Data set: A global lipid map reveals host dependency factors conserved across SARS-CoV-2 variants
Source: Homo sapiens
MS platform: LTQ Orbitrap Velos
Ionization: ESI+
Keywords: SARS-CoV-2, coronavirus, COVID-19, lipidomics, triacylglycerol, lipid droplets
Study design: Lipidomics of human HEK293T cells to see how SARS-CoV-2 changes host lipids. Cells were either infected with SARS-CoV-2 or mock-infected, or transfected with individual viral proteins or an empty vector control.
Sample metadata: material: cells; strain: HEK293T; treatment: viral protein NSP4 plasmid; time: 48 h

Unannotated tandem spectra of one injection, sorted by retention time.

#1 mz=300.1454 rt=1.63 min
mz           Rel. Int.
=========================
81.0742      4
106.0702     8
199.2506     4
212.1872     7
215.1072     8
226.2447     5
228.1917     16
240.0963     6
282.2510     100
283.3511     85

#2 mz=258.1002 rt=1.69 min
mz           Rel. Int.
=========================
169.9723     2
192.9742     1
258.0968     100

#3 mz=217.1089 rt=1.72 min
mz           Rel. Int.
=========================
129.1529     8
155.1622     78
158.0748     31
173.1087     84
175.1997     6
199.1570     100

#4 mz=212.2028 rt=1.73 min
mz           Rel. Int.
=========================
136.1554     37
141.1517     11
152.1384     100
166.1515     28
168.0794     23
170.1610     9
179.1463     12
195.1216     87

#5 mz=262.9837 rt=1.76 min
mz           Rel. Int.
=========================
95.0142      25
105.0448     85
109.1495     8
111.0263     16
121.1638     32
137.1776     12
149.1586     75
175.1961     5
181.1316     37
202.8574     72
204.2255     20
220.2784     23
221.1753     37
245.2561     100

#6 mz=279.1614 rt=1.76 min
mz           Rel. Int.
=========================
131.8504     37
140.0009     37
148.9756     37
149.0238     41
217.9866     43
220.9722     100
262.1955     35
270.7798     39
272.2086     40
272.2848     53

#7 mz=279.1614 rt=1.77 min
mz           Rel. Int.
=========================
105.0576     3
135.1523     16
139.0006     7
149.0220     26
152.9899     7
157.1813     5
161.1683     9
173.0630     9
205.0394     100
221.1673     19
243.2017     7
261.2421     32

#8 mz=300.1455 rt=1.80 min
mz           Rel. Int.
=========================
84.1162      11
130.1538     10
157.0677     20
187.2300     15
204.0252     21
215.0078     8
219.2421     11
220.2624     14
229.2243     16
239.2735     26
258.2679     21
264.2562     21
268.2388     100

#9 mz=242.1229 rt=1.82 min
mz           Rel. Int.
=========================
100.1327     44
120.0998     22
164.1023     11
178.0979     9
201.2090     8
205.9088     27
213.9246     4
224.1551     79
225.1870     100

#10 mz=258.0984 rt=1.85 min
mz           Rel. Int.
=========================
90.0532      2
186.1142     2
199.9501     2
220.9139     2
252.8879     2
258.0967     100

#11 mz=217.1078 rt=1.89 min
mz           Rel. Int.
=========================
111.1471     3
155.1169     100
158.1304     36
173.1376     90
199.1804     65
200.0224     7

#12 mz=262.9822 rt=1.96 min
mz           Rel. Int.
=========================
105.0480     100
135.1667     9
147.1558     17
181.0478     4
203.1987     9
217.2651     3
219.1966     14
227.2427     13
244.1781     23
245.1454     21

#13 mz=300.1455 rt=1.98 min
mz           Rel. Int.
=========================
75.9652      26
129.0272     10
158.1332     26
178.1562     20
226.2037     12
240.2440     4
255.2226     7
263.2697     15
269.2989     25
283.3427     100

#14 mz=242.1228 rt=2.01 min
mz           Rel. Int.
=========================
81.0621      34
148.0683     30
206.2411     32
225.2606     100

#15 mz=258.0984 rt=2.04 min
mz           Rel. Int.
=========================
133.1336     2
183.8900     2
223.1573     2
258.0968     100

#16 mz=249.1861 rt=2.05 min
mz           Rel. Int.
=========================
133.0808     4
135.0851     5
137.1693     6
151.0371     3
160.1103     11
161.1601     52
176.0530     100
231.2498     6

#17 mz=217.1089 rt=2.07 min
mz           Rel. Int.
=========================
124.8577     8
129.0790     11
155.1882     24
158.0866     9
161.1153     8
173.1494     100
175.9435     5
189.2186     5
199.1290     73

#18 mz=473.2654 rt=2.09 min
mz           Rel. Int.
=========================
113.1140     5
161.0871     58
191.0329     5
195.1883     35
209.1701     21
238.2412     64
267.1056     30
297.0326     18
301.2279     35
327.2904     8
338.9248     17
357.2863     31
385.2883     44
388.0102     14
391.2375     19
410.0313     6
413.3946     22
415.0888     100
418.7673     15
419.4282     25
455.1120     49
456.3186     97

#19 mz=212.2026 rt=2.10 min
mz           Rel. Int.
=========================
86.0824      77
109.0051     11
123.0746     11
136.1559     63
138.1144     5
140.0703     6
152.1768     20
153.1069     41
166.1247     18
177.8384     50
179.1490     100
180.1230     42
194.2003     26

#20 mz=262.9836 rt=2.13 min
mz           Rel. Int.
=========================
101.0447     4
105.0216     67
122.9015     4
133.0132     10
141.1670     4
150.1776     9
205.1376     18
235.1284     22
245.1773     100
246.2194     7

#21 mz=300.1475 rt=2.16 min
mz           Rel. Int.
=========================
99.1225      10
101.0618     4
142.1686     10
154.1846     4
197.2533     4
212.2130     8
240.2560     7
242.2562     6
256.1712     17
257.2073     7
258.2161     8
259.0608     5
264.2986     6
265.2561     15
272.3330     13
281.3535     6
282.3478     100

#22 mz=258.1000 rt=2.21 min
mz           Rel. Int.
=========================
91.9376      1
138.1268     1
171.2213     1
235.9076     1
251.9484     1
258.0972     100

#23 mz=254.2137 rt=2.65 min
mz           Rel. Int.
=========================
105.0110     5
109.0854     7
140.1802     11
143.0631     4
166.1688     6
183.1750     13
184.1521     100
187.0598     25
193.1773     15
196.1674     28
236.1828     52
237.2356     18

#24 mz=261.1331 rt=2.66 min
mz           Rel. Int.
=========================
88.9889      9
115.1430     12
131.0825     6
149.0106     19
155.1292     42
171.9936     8
178.9529     9
185.1956     4
203.1983     18
228.2771     5
229.2129     8
243.2254     100
246.1671     20

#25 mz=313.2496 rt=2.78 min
mz           Rel. Int.
=========================
239.2515     3
250.1995     4
252.1790     100
268.1870     81
295.2198     12

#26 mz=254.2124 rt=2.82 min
mz           Rel. Int.
=========================
89.0534      14
121.1595     4
128.9449     30
147.0460     4
156.2034     49
184.0944     6
197.2152     60
204.2594     30
213.0380     5
218.0206     14
221.2139     9
236.2408     100
238.1169     10

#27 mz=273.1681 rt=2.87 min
mz           Rel. Int.
=========================
89.9391      7
128.9315     12
131.1310     9
132.9779     3
145.1748     11
167.0646     26
170.1344     7
171.1450     21
214.1828     5
215.0420     36
216.1112     6
227.2557     9
228.2765     13
231.2166     10
241.2699     8
255.2324     100

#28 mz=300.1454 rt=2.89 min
mz           Rel. Int.
=========================
74.1039      5
99.1245      4
144.0759     4
157.9875     7
199.1057     4
220.1438     6
223.1138     3
226.1953     13
227.0718     7
232.2738     4
239.2542     6
254.1882     28
256.2144     14
257.2901     6
264.2390     13
268.2163     67
269.2912     12
281.3201     13
282.3058     67
283.2899     100

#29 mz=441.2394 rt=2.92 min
mz           Rel. Int.
=========================
171.0214     7
181.0582     11
184.0959     9
185.1860     11
201.0760     11
207.1944     7
226.1608     5
231.1101     6
247.2769     9
262.9803     12
283.2693     4
299.0511     6
311.3135     4
315.2625     73
347.2798     19
355.3859     10
357.1388     5
359.0023     25
361.2699     6
362.2541     4
363.3632     11
368.1104     8
378.4132     4
380.3314     10
381.1433     20
383.2380     22
385.2131     19
387.8099     16
396.4234     11
397.2406     7
404.4978     4
406.4339     5
413.2791     64
423.1606     100
424.1558     19
432.2408     14

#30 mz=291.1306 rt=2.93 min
mz           Rel. Int.
=========================
107.9860     4
109.0981     8
117.0335     4
122.9874     4
133.0516     8
150.1635     8
155.0518     12
156.1829     8
164.8323     5
170.1374     5
171.0977     8
179.2300     4
183.0182     21
185.1934     8
191.0797     16
193.1552     13
200.0822     6
206.8436     11
215.0718     16
223.0774     52
231.0273     27
233.1650     25
234.2187     19
247.1794     18
248.1365     29
263.1715     25
272.2419     18
273.1899     100
274.0866     40

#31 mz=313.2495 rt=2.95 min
mz           Rel. Int.
=========================
138.0225     8
250.3123     7
252.2250     100
268.2391     84
285.2118     4
295.1635     16

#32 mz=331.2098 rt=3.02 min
mz           Rel. Int.
=========================
98.9847      5
104.9931     3
109.0094     1
110.9950     2
140.0571     2
147.8465     2
170.9258     2
199.2189     2
201.8413     2
252.1976     4
270.2067     15
270.2432     4
281.3345     2
282.8464     2
311.9517     2
324.0063     2
329.0074     2
331.2094     100

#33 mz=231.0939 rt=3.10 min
mz           Rel. Int.
=========================
70.0736      52
115.1476     49
131.9383     52
147.0915     15
160.0177     8
161.1418     20
162.1709     36
175.1521     7
185.2392     21
200.0466     42
203.1788     71
212.8701     49
214.2188     100
215.1010     41

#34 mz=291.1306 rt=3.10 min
mz           Rel. Int.
=========================
100.0063     1
109.1495     1
267.9915     1
276.2358     1
291.1305     100

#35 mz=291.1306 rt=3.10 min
mz           Rel. Int.
=========================
69.0888      7
124.0715     14
149.1283     5
156.9829     5
171.0994     22
189.1858     4
193.1544     7
195.1216     22
201.1605     23
203.0814     10
212.0843     3
218.2429     4
226.9843     9
231.1815     64
232.1396     37
233.2077     7
235.2342     19
245.1382     11
255.0964     4
263.8697     12
273.0748     100

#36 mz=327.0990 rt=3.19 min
mz           Rel. Int.
=========================
98.9994      4
109.1315     5
133.0347     13
135.0827     25
143.1880     4
153.1080     3
173.1415     6
175.0783     21
206.1567     5
221.1898     3
235.2675     3
245.1497     13
251.0347     100
253.2238     6
264.3311     5
266.3230     27
266.9993     5
290.2547     3
291.3492     8
295.1327     3
299.2683     20
309.3396     25

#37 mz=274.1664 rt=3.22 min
mz           Rel. Int.
=========================
98.0520      30
107.9880     8
116.0843     48
156.1831     6
157.1506     10
174.1468     13
176.2238     20
178.1923     15
183.2245     8
196.1480     11
206.1933     13
212.2134     35
242.2095     23
255.1862     12
256.2358     100
257.2213     5

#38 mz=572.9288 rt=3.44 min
mz           Rel. Int.
=========================
316.9894     32
318.0579     5
318.9582     100
439.2220     11
479.2003     11
555.3789     4

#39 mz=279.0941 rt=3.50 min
mz           Rel. Int.
=========================
89.1073      46
133.0459     38
149.0757     8
151.0698     5
173.1139     43
177.1723     36
191.2450     4
195.1168     100
205.1468     5
217.0923     9
219.0980     4
220.9697     3
235.2866     9
261.2974     12

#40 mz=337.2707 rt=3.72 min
mz           Rel. Int.
=========================
72.0310      4
109.1367     10
124.1518     7
145.1785     10
147.1667     11
169.0040     6
201.1637     9
203.1995     16
211.0193     5
215.2464     7
232.1905     8
235.1157     12
251.2971     6
261.2746     12
273.1895     5
276.2930     45
277.1798     20
279.1360     40
292.2349     6
293.1203     17
301.3172     13
305.1917     7
308.3827     9
309.1484     5
314.9186     5
319.3575     100
320.3823     19
